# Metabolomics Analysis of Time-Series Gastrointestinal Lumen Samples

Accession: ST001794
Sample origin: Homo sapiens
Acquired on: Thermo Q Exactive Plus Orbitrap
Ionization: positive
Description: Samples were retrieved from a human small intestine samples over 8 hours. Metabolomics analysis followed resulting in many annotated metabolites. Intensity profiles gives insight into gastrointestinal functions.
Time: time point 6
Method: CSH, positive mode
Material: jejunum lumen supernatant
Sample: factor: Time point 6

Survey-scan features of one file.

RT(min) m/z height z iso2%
2.36 311.1475 9.0e4 - -
2.37 214.1452 4.0e5 - -
2.37 550.3889 3.7e5 1 -
2.37 222.1134 8.5e4 - -
2.38 214.1129 1.3e5 - -
2.38 358.3694 9.4e4 - -
2.38 280.8911 8.5e4 - -
2.38 198.1337 8.1e4 - -
2.39 198.1774 2.3e5 - -
2.40 196.1619 1.5e5 - -
2.40 218.1522 8.5e4 - -
2.42 198.1964 1.3e5 - -
2.42 428.3747 9.9e4 - -
2.42 414.8698 9.5e4 - -
2.43 142.0043 3.1e5 - -
2.44 626.4287 9.0e4 - -
2.44 197.1683 8.2e4 - -
2.45 392.8821 8.7e4 - -
2.46 369.3850 1.8e5 - -
2.46 416.3750 1.2e5 - -
2.46 398.8989 1.0e5 - -
2.47 346.8821 1.7e5 - -
2.47 270.2803 1.3e5 - -
2.48 196.1215 8.5e4 - -
2.49 214.1167 1.1e5 - -
2.49 460.8697 9.7e4 - -
2.49 218.1522 8.5e4 - -
2.49 214.0356 4.0e5 - -
2.50 214.1505 3.6e5 - -
2.50 214.0679 1.4e5 - -
2.50 466.8867 1.0e5 - -
2.50 534.8745 9.7e4 - -
2.52 213.2284 1.5e5 - -
2.52 214.9574 1.5e5 - -
2.52 196.1564 8.4e4 - -
2.54 353.2674 2.5e5 1 -
2.56 283.2645 9.9e4 - -
2.56 388.3433 8.5e4 - -
2.56 337.3088 2.0e5 - -
2.56 158.0346 8.4e4 - -
2.57 214.0642 1.0e5 - -
2.58 214.0365 3.2e5 - -
2.58 214.1470 5.0e5 - -
2.58 441.2003 1.2e5 - -
2.58 183.1944 8.4e4 - -
2.59 404.2963 1.8e5 1 -
2.59 373.2127 1.1e5 - -
2.60 466.3310 1.6e5 - -
2.63 139.1235 5.3e5 - -
2.63 424.8981 1.4e5 - -
2.63 140.0687 9.5e4 - -
2.64 214.0334 4.7e5 - -
2.64 214.1506 3.3e5 - -
2.64 460.8698 8.9e4 - -
2.64 198.1774 2.4e5 - -
2.64 196.1810 1.8e5 - -
2.64 196.2196 9.7e4 - -
2.64 214.1162 8.5e4 - -
2.65 131.1629 2.7e5 - -
2.65 356.9107 2.6e5 - -
2.66 439.3158 1.5e5 1 -
2.66 430.3907 2.5e5 1 -
2.66 434.0184 8.7e4 - -
2.67 414.8699 9.8e4 - -
2.67 214.0644 8.5e4 - -
2.67 593.2780 8.1e4 - -
2.68 695.3943 4.7e5 1 14
2.68 702.4966 3.7e5 1 -
2.69 353.2674 3.1e5 1 -
2.70 278.8943 2.5e5 - -
2.70 214.0712 2.4e5 - -
2.70 420.8867 9.1e4 - -
2.71 538.3885 1.4e5 1 -
2.71 716.5548 1.1e5 - -
2.72 672.5282 9.0e4 1 -
2.73 158.0198 8.1e4 - -
2.73 214.1502 4.2e5 - -
2.73 196.1218 8.5e4 - -
2.74 417.2000 1.5e5 - -
2.74 349.2129 1.3e5 - -
2.74 628.5021 1.2e5 - -
2.74 395.2573 1.0e5 - -
2.74 343.1957 8.9e4 - -
2.75 214.1440 2.7e5 - -
2.75 547.1588 1.8e5 - -
2.75 411.1835 1.5e5 - -
2.75 479.1712 1.4e5 - -
2.75 357.3010 1.2e5 - -
2.75 553.1760 1.1e5 - -
2.76 584.4758 1.4e5 - -
2.77 496.3417 1.0e5 1 -
2.77 214.0645 1.0e5 - -
2.77 159.0271 8.5e4 - -
2.78 198.1772 2.2e5 - -
2.78 540.4488 1.3e5 1 -
2.79 430.9152 1.2e5 - -
2.79 414.3229 2.4e5 1 -
2.79 496.4225 1.9e5 - -
2.79 252.0468 1.4e5 - -
2.79 442.3543 1.1e5 - -
2.79 466.8865 1.0e5 - -
2.80 418.3120 1.8e5 1 -
2.80 435.2521 1.7e5 - -
2.80 346.8821 1.5e5 - -
2.80 414.8696 8.8e4 - -
2.81 424.8979 1.3e5 - -
2.81 352.8988 1.0e5 - -
2.81 158.0361 8.7e4 - -
2.81 534.8745 8.2e4 - -
2.82 452.3958 1.7e5 - -
2.82 213.2285 1.1e5 - -
2.82 414.2712 8.5e4 - -
2.82 408.3701 1.4e5 - -
2.83 214.0612 8.9e4 - -
2.84 151.0971 2.2e5 - -
2.84 214.1164 1.0e5 - -
2.84 158.0352 9.9e4 - -
2.84 260.1520 8.5e4 - -
2.84 246.2439 8.1e4 - -
2.85 139.1235 5.3e5 - -
2.85 523.1585 1.9e5 - -
2.85 455.1712 1.8e5 1 -
2.85 164.9307 1.2e5 - -
2.85 359.3282 1.1e5 - -
2.85 302.3065 1.1e5 - -
2.85 529.1751 1.0e5 - -
2.85 591.1463 8.5e4 - -
2.85 236.1685 5.1e5 1 -
2.85 493.3265 2.8e5 1 -
2.85 387.1835 2.4e5 - -
2.85 516.4029 1.9e5 1 -
2.85 214.0678 1.5e5 - -
2.85 140.0687 1.3e5 - -
2.85 471.3439 1.2e5 - -
2.85 298.2750 1.1e5 - -
2.85 447.2710 1.1e5 - -
2.85 159.0272 1.0e5 - -
2.85 319.1956 1.0e5 - -
2.85 357.3010 9.8e4 - -
2.85 325.2127 8.8e4 - -
2.86 215.1057 1.0e5 - -
2.89 187.0582 1.7e5 - -
2.90 214.0308 4.6e5 - -
2.90 198.1961 1.3e5 - -
2.90 243.2440 8.7e4 - -
2.91 191.1436 9.2e4 - -
2.92 270.2436 4.2e5 1 -
2.92 487.4485 3.6e5 - -
2.92 430.3656 3.2e5 - -
2.92 198.1774 2.5e5 - -
2.92 424.2838 1.9e5 - -
2.92 252.0467 1.9e5 - -
2.92 244.1917 1.7e5 - -
2.92 209.1546 1.6e5 - -
2.92 459.4178 1.5e5 - -
2.92 444.3811 1.3e5 - -
2.92 227.2125 1.1e5 - -
2.92 236.1628 1.0e5 - -
2.92 208.1706 1.0e5 - -
2.92 193.1595 9.7e4 - -
2.92 239.2255 8.9e4 - -
2.92 211.1703 8.7e4 - -
2.92 173.1331 8.1e4 - -
2.92 346.8820 1.9e5 - -
2.92 554.1780 1.2e5 - -
2.92 414.8698 1.1e5 - -
2.92 214.0643 1.0e5 - -
2.93 196.2222 8.3e4 - -
2.95 356.9106 2.4e5 - -
2.95 218.9206 1.2e5 - -
2.96 288.9231 5.3e5 - -
2.96 158.0197 8.5e4 - -
2.96 278.8942 1.9e5 - -
2.97 367.2832 3.3e5 1 -
2.97 158.9647 1.6e5 - -
2.98 456.3485 1.3e5 - -
2.98 196.1212 9.7e4 - -
2.98 434.0185 9.4e4 - -
2.98 138.0919 9.1e4 - -
2.99 214.1508 3.4e5 - -
2.99 239.1496 9.6e4 - -
2.99 164.1369 9.5e4 - -
3.00 131.1629 3.6e5 - -
3.00 352.8989 1.5e5 - -
3.00 398.8989 1.1e5 - -
3.00 173.0791 9.2e4 - -
3.00 456.8578 8.8e4 - -
3.01 546.4023 2.8e5 1 -
3.01 362.9275 2.1e5 - -
3.01 430.9151 1.9e5 - -
3.01 466.8867 1.3e5 - -
3.02 518.3707 3.5e5 1 -
3.02 523.3260 2.4e5 - -
3.02 214.1129 1.6e5 - -
3.02 294.9400 1.4e5 - -
3.02 424.8982 1.3e5 - -
3.02 420.8866 1.3e5 - -
3.02 534.8743 8.3e4 - -
3.02 429.2415 8.3e4 - -
3.02 217.1057 8.2e4 - -
